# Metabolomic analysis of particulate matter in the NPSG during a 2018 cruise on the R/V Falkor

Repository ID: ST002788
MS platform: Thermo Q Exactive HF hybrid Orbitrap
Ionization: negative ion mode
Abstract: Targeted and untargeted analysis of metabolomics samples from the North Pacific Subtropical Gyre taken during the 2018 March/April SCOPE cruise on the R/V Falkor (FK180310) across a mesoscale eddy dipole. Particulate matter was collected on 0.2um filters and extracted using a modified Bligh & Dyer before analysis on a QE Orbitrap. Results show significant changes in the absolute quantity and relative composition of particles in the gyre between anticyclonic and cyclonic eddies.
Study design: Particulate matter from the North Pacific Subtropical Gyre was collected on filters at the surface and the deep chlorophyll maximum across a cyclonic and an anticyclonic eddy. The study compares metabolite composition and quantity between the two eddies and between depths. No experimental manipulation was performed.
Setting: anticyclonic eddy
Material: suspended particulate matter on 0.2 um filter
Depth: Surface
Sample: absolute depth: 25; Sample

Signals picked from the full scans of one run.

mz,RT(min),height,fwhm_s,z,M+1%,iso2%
227.092,7.18,9.3e4,9,-,-,-
82.029,7.21,4.1e5,5,-,-,-
103.039,7.21,1.5e5,5,-,-,-
63.999,7.24,1.3e5,6,-,-,-
114.935,7.26,5.7e5,55,-,-,-
60.974,7.26,1.7e5,12,-,-,-
60.870,7.27,5.9e5,10,-,-,-
60.957,7.27,2.2e5,10,-,-,-
312.902,7.27,1.4e5,13,-,-,-
157.086,7.27,1.2e5,10,-,-,-
117.055,7.27,1.1e5,22,-,-,-
247.119,7.29,1.2e5,9,-,-,-
173.082,7.30,2.3e5,69,-,-,-
347.171,7.36,1.2e5,10,-,-,-
91.029,7.38,7.0e5,5,-,-,-
65.013,7.38,3.5e5,4,-,-,-
134.035,7.38,3.3e5,7,-,-,-
82.029,7.38,3.3e5,7,-,-,-
150.066,7.38,3.0e5,6,-,-,-
122.035,7.38,2.4e5,5,-,-,-
111.055,7.38,1.4e5,9,-,-,-
61.017,7.41,6.0e5,12,-,-,-
171.847,7.41,1.9e5,39,-,-,-
84.008,7.41,1.5e5,31,-,-,-
226.761,7.41,1.1e5,5,-,-,-
169.849,7.42,3.5e5,39,-,-,-
252.884,7.42,2.5e5,37,-,-,-
307.678,7.42,1.9e5,36,-,-,-
188.939,7.44,8.1e4,9,-,-,-
306.678,7.46,2.0e5,44,-,-,-
137.940,7.46,1.3e5,25,-,-,-
60.016,7.46,1.3e5,33,-,-,-
61.027,7.47,2.9e5,28,-,-,-
167.851,7.49,3.6e5,37,-,-,-
187.061,7.49,1.5e5,19,-,-,-
107.024,7.49,1.1e5,4,-,-,-
60.957,7.50,2.8e5,26,-,-,-
150.066,7.50,2.1e5,9,-,-,-
80.929,7.50,1.3e5,20,-,-,-
160.842,7.55,3.2e5,23,-,-,-
304.680,7.55,2.2e5,44,-,-,-
227.358,7.55,1.6e5,15,-,-,-
317.161,7.55,1.5e5,9,-,-,-
158.844,7.56,2.0e5,29,-,-,-
162.840,7.56,1.8e5,22,-,-,-
256.236,7.56,1.5e5,45,-,-,-
80.902,7.56,1.4e5,21,-,-,-
92.024,7.58,6.0e5,5,-,-,-
82.040,7.58,3.8e5,7,-,-,-
286.731,7.58,1.8e5,27,-,-,-
75.008,7.58,1.8e5,33,-,-,-
138.066,7.58,1.4e5,15,-,-,-
271.119,7.58,1.2e5,9,-,-,-
299.685,7.59,3.7e5,36,-,-,-
93.033,7.59,2.4e5,26,-,-,-
61.036,7.59,2.4e5,40,-,-,-
101.034,7.59,1.5e5,26,-,-,-
78.931,7.59,1.1e5,18,-,-,-
117.055,7.59,1.0e5,12,-,-,-
260.741,7.61,4.7e5,16,-,-,-
284.733,7.61,1.9e5,24,-,-,-
226.761,7.61,1.2e5,7,-,-,-
227.362,7.62,2.2e5,19,-,-,-
394.818,7.62,1.8e5,24,-,-,-
141.965,7.62,1.4e5,26,-,-,-
347.171,7.62,1.0e5,7,-,-,-
190.974,7.62,7.8e4,10,-,-,-
162.959,7.64,1.4e5,15,-,-,-
201.113,7.65,2.5e5,56,-,-,-
60.974,7.65,1.6e5,16,-,-,-
235.119,7.65,1.0e5,17,-,-,-
61.002,7.67,5.3e5,13,-,-,-
254.882,7.67,2.9e5,36,-,-,-
220.767,7.67,2.3e5,42,-,-,-
75.993,7.68,6.6e5,88,-,-,-
133.984,7.68,2.5e5,29,-,-,-
61.010,7.68,1.9e5,31,-,-,-
241.108,7.68,1.0e5,10,-,-,-
392.820,7.70,4.5e5,32,-,-,-
115.075,7.70,3.5e5,58,-,-,-
172.976,7.70,2.4e5,24,-,-,-
61.027,7.70,2.0e5,16,-,-,-
198.956,7.70,1.3e5,15,-,-,-
335.172,7.70,1.1e5,7,-,-,-
113.060,7.70,1.1e5,14,-,-,-
199.097,7.70,1.0e5,5,-,-,-
157.015,7.70,9.3e4,6,-,-,-
76.990,7.71,7.0e5,66,-,-,-
390.822,7.71,3.6e5,31,-,-,-
227.358,7.71,2.0e5,27,-,-,-
302.683,7.73,1.9e5,38,-,-,-
61.010,7.73,1.5e5,12,-,-,-
60.016,7.73,1.5e5,18,-,-,-
155.999,7.74,1.7e5,23,-,-,-
155.071,7.77,1.2e5,44,-,-,-
134.981,7.79,3.4e5,31,-,-,-
178.843,7.79,1.5e5,9,-,-,-
119.034,7.79,1.3e5,25,-,-,-
114.019,7.79,1.2e5,12,-,-,-
103.039,7.79,1.1e5,25,-,-,-
273.098,7.81,1.6e5,31,-,-,-
317.161,7.81,1.4e5,20,-,-,-
65.997,7.82,2.3e5,16,-,-,-
147.067,7.82,1.2e5,10,-,-,-
222.765,7.84,5.8e5,39,-,-,-
61.027,7.84,2.9e5,14,-,-,-
60.974,7.84,1.5e5,8,-,-,-
346.872,7.84,1.4e5,25,-,-,-
185.154,7.84,1.1e5,13,-,-,-
92.024,7.85,4.4e5,11,-,-,-
65.013,7.85,3.5e5,8,-,-,-
68.013,7.85,3.4e5,8,-,-,-
171.067,7.85,3.0e5,6,-,-,-
111.055,7.85,2.3e5,16,-,-,-
107.024,7.85,2.1e5,15,-,-,-
150.066,7.85,2.0e5,21,-,-,-
98.024,7.85,1.9e5,34,-,-,-
95.024,7.85,1.7e5,9,-,-,-
187.061,7.85,1.7e5,23,-,-,-
108.019,7.85,1.2e5,7,-,-,-
60.870,7.87,5.6e5,9,-,-,-
224.763,7.87,4.9e5,14,-,-,-
253.093,7.87,3.4e5,15,-,-,-
60.979,7.87,2.2e5,16,-,-,-
134.960,7.87,2.1e5,56,-,-,-
148.961,7.87,1.6e5,46,-,-,-
156.942,7.87,1.4e5,6,-,-,-
249.098,7.87,1.2e5,12,-,-,-
284.733,7.87,1.1e5,6,-,-,-
257.734,7.88,3.0e5,16,-,-,-
80.929,7.88,9.8e4,9,-,-,-
134.035,7.90,2.4e5,19,-,-,-
122.035,7.90,1.9e5,9,-,-,-
124.051,7.90,1.7e5,14,-,-,-
213.073,7.90,1.2e5,14,-,-,-
226.761,7.90,1.2e5,13,-,-,-
60.957,7.91,2.8e5,27,-,-,-
259.732,7.93,3.3e5,15,-,-,-
171.102,7.93,1.4e5,34,-,-,-
171.138,7.93,1.2e5,32,-,-,-
333.156,7.93,1.1e5,6,-,-,-
284.268,7.94,1.5e5,28,-,-,-
261.730,7.94,1.4e5,13,-,-,-
255.736,7.94,1.1e5,12,-,-,-
241.108,7.96,1.2e5,10,-,-,-
162.840,7.97,1.5e5,16,-,-,-
291.145,7.97,1.1e5,20,-,-,-
198.924,7.97,1.0e5,15,-,-,-
61.001,7.99,4.5e5,6,-,-,-
165.019,7.99,1.1e5,17,-,-,-
211.786,7.99,9.7e4,9,-,-,-
61.027,8.00,2.3e5,14,-,-,-
96.911,8.00,1.9e5,8,-,-,-
125.035,8.00,1.4e5,18,-,-,-
111.055,8.00,1.2e5,5,-,-,-
257.103,8.00,8.9e4,8,-,-,-
180.812,8.02,2.2e5,15,-,-,-
137.940,8.02,8.1e4,6,-,-,-
94.913,8.03,2.1e5,32,-,-,-
186.078,8.03,2.1e5,11,-,-,-
122.035,8.03,1.7e5,11,-,-,-
163.062,8.03,1.7e5,5,-,-,-
121.028,8.03,1.1e5,10,-,-,-
61.017,8.05,2.5e5,14,-,-,-
171.067,8.05,2.1e5,12,-,-,-
213.784,8.05,2.1e5,16,-,-,-
266.735,8.05,1.6e5,16,-,-,-
133.051,8.05,1.5e5,12,-,-,-
275.114,8.05,9.3e4,25,-,-,-
178.815,8.06,4.7e5,18,-,-,-
161.045,8.06,3.4e5,18,-,-,-
176.817,8.06,2.9e5,15,-,-,-
135.970,8.06,1.6e5,25,-,-,-
333.156,8.06,1.3e5,15,-,-,-
190.943,8.06,1.0e5,15,-,-,-
260.741,8.08,1.3e5,19,-,-,-
215.781,8.08,1.1e5,17,-,-,-
221.895,8.08,7.9e4,5,-,-,-
193.071,8.09,3.4e5,13,-,-,-
134.894,8.09,1.9e5,21,-,-,-
219.790,8.09,1.5e5,22,-,-,-
134.882,8.11,1.7e5,5,-,-,-
119.034,8.11,1.6e5,8,-,-,-
167.836,8.12,2.1e5,35,-,-,-
152.947,8.12,1.9e5,22,-,-,-
110.035,8.12,1.2e5,9,-,-,-
169.833,8.14,2.5e5,29,-,-,-
61.998,8.14,1.2e5,9,-,-,-
60.974,8.14,1.1e5,37,-,-,-
94.913,8.14,1.0e5,7,-,-,-
198.078,8.15,1.3e5,10,-,-,-
123.055,8.15,1.1e5,4,-,-,-
128.900,8.15,9.6e4,5,-,-,-
144.056,8.15,8.4e4,11,-,-,-
131.035,8.17,2.6e5,4,-,-,-
157.051,8.17,2.0e5,5,-,-,-
121.028,8.17,1.1e5,34,-,-,-
150.950,8.20,2.4e5,37,-,-,-
229.048,8.20,1.1e5,5,-,-,-
216.791,8.22,5.4e5,18,1,15,-
